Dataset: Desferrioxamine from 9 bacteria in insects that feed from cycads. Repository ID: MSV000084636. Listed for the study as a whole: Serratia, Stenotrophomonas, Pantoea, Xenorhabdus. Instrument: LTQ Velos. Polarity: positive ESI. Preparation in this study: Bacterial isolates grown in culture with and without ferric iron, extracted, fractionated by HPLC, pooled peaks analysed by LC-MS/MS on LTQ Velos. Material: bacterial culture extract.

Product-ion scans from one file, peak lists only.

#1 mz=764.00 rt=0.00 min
strong [> 20 %] | 700.1541	746.1255	682.1389
weak [≤ 20 %] | 488.1014	635.1011	520.9877	571.0889	475.0159	502.9889	747.1017	244.0542

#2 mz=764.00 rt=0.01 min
strong [> 20 %] | 700.1515	746.1243	682.1370
weak [≤ 20 %] | 488.1025	635.1005	520.9869	571.0896	502.9876	475.0145	747.1008	244.0518

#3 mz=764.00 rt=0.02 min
strong [> 20 %] | 700.1514	746.1218	682.1384
weak [≤ 20 %] | 488.1025	635.1027	520.9888	571.0895	747.0792	502.9870	475.0123	244.0479

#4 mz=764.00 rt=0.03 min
strong [> 20 %] | 700.1630	746.1212	682.1360
weak [≤ 20 %] | 488.1017	635.1030	520.9868	747.1124	571.0933	502.9872	475.0117	244.0500

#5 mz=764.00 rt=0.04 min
strong [> 20 %] | 700.1523	746.1151	682.1307
weak [≤ 20 %] | 488.1002	635.0981	520.9646	571.0859	747.1069	502.9855	475.0092	244.0466

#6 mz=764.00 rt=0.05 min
strong [> 20 %] | 700.1527	746.1187	682.1315
weak [≤ 20 %] | 488.1026	635.1008	520.9668	571.0931	747.1094	502.9860	475.0106	244.0485

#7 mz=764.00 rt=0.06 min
strong [> 20 %] | 700.1467	746.1157	682.1281
weak [≤ 20 %] | 488.1007	635.0972	520.9808	571.0894	747.1094	502.9876	475.0074	244.0479

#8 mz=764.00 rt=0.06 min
strong [> 20 %] | 700.1576	746.1138	682.1279
weak [≤ 20 %] | 488.0987	635.0971	520.9821	747.1024	571.0883	474.9989	502.9804	244.0450

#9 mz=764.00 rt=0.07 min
strong [> 20 %] | 700.1549	746.1140	682.1279
weak [≤ 20 %] | 488.0984	635.0975	520.9811	747.1007	571.0919	475.0016	502.9813	244.0431

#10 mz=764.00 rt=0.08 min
strong [> 20 %] | 700.1542	746.1145	682.1268
weak [≤ 20 %] | 488.0991	635.1006	520.9807	747.1039	571.0972	502.9830	475.0060	244.0431

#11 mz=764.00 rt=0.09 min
strong [> 20 %] | 700.1512	746.1117	682.1250
weak [≤ 20 %] | 488.0980	635.0988	520.9795	571.0952	747.1029	475.0054	502.9836	244.0441

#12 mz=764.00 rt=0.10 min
strong [> 20 %] | 700.1531	746.1135	682.1263
weak [≤ 20 %] | 488.0997	635.1005	520.9830	571.0945	747.1021	502.9857	475.0106	244.0403

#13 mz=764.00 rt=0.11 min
strong [> 20 %] | 700.1617	746.1188	682.1298
weak [≤ 20 %] | 488.0993	635.1029	520.9852	571.0969	747.1085	502.9849	475.0178	244.0429

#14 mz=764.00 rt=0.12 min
strong [> 20 %] | 700.1617	746.1187	682.1295
weak [≤ 20 %] | 488.0992	635.1028	520.9850	571.0967	747.1094	502.9847	475.0174	244.0429

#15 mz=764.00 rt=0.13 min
strong [> 20 %] | 700.1559	746.1202	682.1315
weak [≤ 20 %] | 488.1017	635.1047	520.9890	571.0973	747.1134	502.9861	475.0223	244.0455

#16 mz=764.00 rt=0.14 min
strong [> 20 %] | 700.1642	746.1174	682.1312
weak [≤ 20 %] | 488.1008	635.0999	520.9885	571.0964	502.9878	747.1124	475.0152	244.0517

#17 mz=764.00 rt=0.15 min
strong [> 20 %] | 700.1610	746.1140	682.1312
weak [≤ 20 %] | 488.0728	635.0984	520.9651	571.0950	747.1084	502.9888	475.0050	244.0511

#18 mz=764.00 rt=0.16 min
strong [> 20 %] | 700.1602	746.1130	682.1300
weak [≤ 20 %] | 488.0709	635.0996	520.9640	571.0924	747.1112	502.9912	475.0040	244.0443

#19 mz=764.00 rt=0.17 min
strong [> 20 %] | 700.1639	746.1201	682.1349
weak [≤ 20 %] | 488.1068	635.1034	520.9935	571.0959	747.1152	502.9995	475.0093	244.0488

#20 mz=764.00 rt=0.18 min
strong [> 20 %] | 700.1633	746.1202	682.1350
weak [≤ 20 %] | 488.1077	635.1035	520.9681	571.0969	747.1147	502.9999	475.0096	244.0553

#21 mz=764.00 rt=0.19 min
strong [> 20 %] | 700.1663	746.1259	682.1418
weak [≤ 20 %] | 488.0817	635.1096	520.9977	571.1076	747.1190	503.0014	475.0182	244.0547

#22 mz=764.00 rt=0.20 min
strong [> 20 %] | 700.1650	746.1259	682.1427
weak [≤ 20 %] | 488.0825	635.1093	520.9984	571.1067	747.1180	503.0010	475.0160	244.0612

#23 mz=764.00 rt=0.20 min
strong [> 20 %] | 700.1626	746.1268	682.1415
weak [≤ 20 %] | 488.0821	635.1075	520.9974	571.1106	747.1183	503.0004	475.0187	244.0584

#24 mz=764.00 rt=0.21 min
strong [> 20 %] | 700.1614	746.1259	682.1407
weak [≤ 20 %] | 488.0817	635.1066	520.9966	571.1091	747.1150	502.9998	475.0171	244.0552

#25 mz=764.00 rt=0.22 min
strong [> 20 %] | 700.1603	746.1277	682.1459
weak [≤ 20 %] | 488.0829	635.1080	520.9949	571.1085	747.1147	503.0000	475.0189	244.0619

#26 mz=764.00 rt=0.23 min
strong [> 20 %] | 700.1548	746.1230	682.1398
weak [≤ 20 %] | 488.0803	635.1104	520.9926	571.1072	747.1130	502.9956	475.0175	244.0600

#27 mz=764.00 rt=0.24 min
strong [> 20 %] | 700.1671	746.1229	682.1401
weak [≤ 20 %] | 488.1105	635.1061	520.9953	571.1070	747.1130	502.9931	475.0162	244.0610

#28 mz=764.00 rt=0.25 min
strong [> 20 %] | 700.1639	746.1211	682.1418
weak [≤ 20 %] | 488.1089	635.1056	520.9921	571.1041	747.1127	502.9966	475.0173	244.0562

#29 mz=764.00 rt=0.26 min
strong [> 20 %] | 700.1208	746.1179	682.1345
weak [≤ 20 %] | 488.1079	635.1018	520.9904	700.7259	571.1014	747.1118	502.9931	475.0128	244.0570

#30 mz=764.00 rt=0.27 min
strong [> 20 %] | 700.1219	746.1196	682.1344
weak [≤ 20 %] | 488.1082	635.1018	520.9922	700.7307	571.1012	747.1107	502.9914	475.0255	244.0565

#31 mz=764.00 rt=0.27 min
strong [> 20 %] | 700.1523	746.1144	682.1264
weak [≤ 20 %] | 488.0746	635.0966	520.9861	571.0947	502.9890	475.0057	747.0675	244.0521

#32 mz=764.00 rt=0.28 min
strong [> 20 %] | 700.1152	746.1157	682.1273
weak [≤ 20 %] | 488.0753	635.0984	520.9879	700.7340	571.0941	502.9908	475.0062	747.0687	244.0584

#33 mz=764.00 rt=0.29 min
strong [> 20 %] | 700.1166	746.1163	682.1290
weak [≤ 20 %] | 488.0767	635.0999	520.9861	700.7342	747.1107	571.0966	502.9906	475.0069	244.0627

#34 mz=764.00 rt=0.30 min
strong [> 20 %] | 700.1185	746.1188	682.1318
weak [≤ 20 %] | 488.0787	635.1011	520.9872	700.7372	747.1134	571.1001	475.0115	502.9912	244.0647

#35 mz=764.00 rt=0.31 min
strong [> 20 %] | 700.1211	746.1219	682.1339
weak [≤ 20 %] | 488.1116	635.1056	520.9863	700.7424	571.1023	747.1210	475.0149	502.9960	244.0668

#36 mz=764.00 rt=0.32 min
strong [> 20 %] | 700.1172	746.1177	682.1301
weak [≤ 20 %] | 488.1082	635.1038	520.9857	700.7485	747.1224	571.0964	502.9908	475.0237	244.0591

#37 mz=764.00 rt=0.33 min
strong [> 20 %] | 700.1516	746.1146	682.1281
weak [≤ 20 %] | 488.1066	635.1027	520.9812	747.1174	571.0944	502.9890	475.0242	244.0564

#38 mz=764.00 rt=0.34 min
strong [> 20 %] | 700.1495	746.1139	682.1266
weak [≤ 20 %] | 488.0741	635.1024	520.9827	571.0909	502.9848	747.1045	475.0194	244.0557

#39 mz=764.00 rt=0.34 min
strong [> 20 %] | 700.1589	746.1149	682.1273
weak [≤ 20 %] | 488.0749	635.1019	520.9476	571.0920	502.9860	747.1023	475.0234	244.0576

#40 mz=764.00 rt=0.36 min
strong [> 20 %] | 700.1600	746.1255	682.1302
weak [≤ 20 %] | 488.0783	635.1060	520.9518	571.0953	502.9879	747.1145	475.0278	244.0652

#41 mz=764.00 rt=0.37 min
strong [> 20 %] | 700.1611	746.1272	682.1321
weak [≤ 20 %] | 488.1136	635.1084	520.9869	571.0945	502.9873	747.1169	475.0319	244.0643

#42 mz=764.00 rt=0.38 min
strong [> 20 %] | 700.1617	746.1284	682.1331
weak [≤ 20 %] | 488.0809	635.1091	520.9944	571.0932	747.1187	475.0253	502.9877	244.0636

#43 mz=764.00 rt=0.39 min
strong [> 20 %] | 700.1586	746.1255	682.1304
weak [≤ 20 %] | 488.0786	635.1059	520.9927	571.0914	747.1191	502.9862	475.0221	244.0640

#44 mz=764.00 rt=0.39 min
strong [> 20 %] | 700.1659	746.1208	682.1282
weak [≤ 20 %] | 488.0763	635.1050	520.9907	571.0879	747.1180	502.9851	475.0199	244.0616

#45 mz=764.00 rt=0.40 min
strong [> 20 %] | 700.1658	746.1211	682.1281
weak [≤ 20 %] | 488.0763	635.1055	520.9956	571.0881	747.1151	475.0203	502.9847	244.0625

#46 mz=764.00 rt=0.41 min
strong [> 20 %] | 700.1653	746.1212	682.1318
weak [≤ 20 %] | 488.1036	635.1066	520.9900	571.0912	747.1154	502.9876	475.0266	244.0637

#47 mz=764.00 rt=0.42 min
strong [> 20 %] | 700.1641	746.1221	682.1327
weak [≤ 20 %] | 488.1031	635.1053	520.9915	571.0931	747.1144	502.9887	475.0260	244.0606

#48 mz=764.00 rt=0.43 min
strong [> 20 %] | 700.1643	746.1229	682.1332
weak [≤ 20 %] | 488.1030	635.1053	520.9943	571.0925	747.1146	502.9890	475.0263	244.0618

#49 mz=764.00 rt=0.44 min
strong [> 20 %] | 700.1237	746.1215	682.1315
weak [≤ 20 %] | 488.1001	635.1020	520.9738	700.7253	747.1189	571.0944	502.9904	475.0267	244.0580

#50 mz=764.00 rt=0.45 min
strong [> 20 %] | 700.1685	746.1229	682.1337
weak [≤ 20 %] | 488.1025	635.1042	520.9908	571.1018	747.1174	475.0308	502.9919	244.0593

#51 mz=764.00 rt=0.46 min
strong [> 20 %] | 700.1686	746.1238	682.1345
weak [≤ 20 %] | 488.1038	635.1056	520.9922	747.1196	571.1024	502.9953	475.0098	244.0588

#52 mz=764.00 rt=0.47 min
strong [> 20 %] | 700.1682	746.1240	682.1361
weak [≤ 20 %] | 488.1056	635.1135	520.9932	571.1028	747.1133	502.9955	475.0389	244.0574
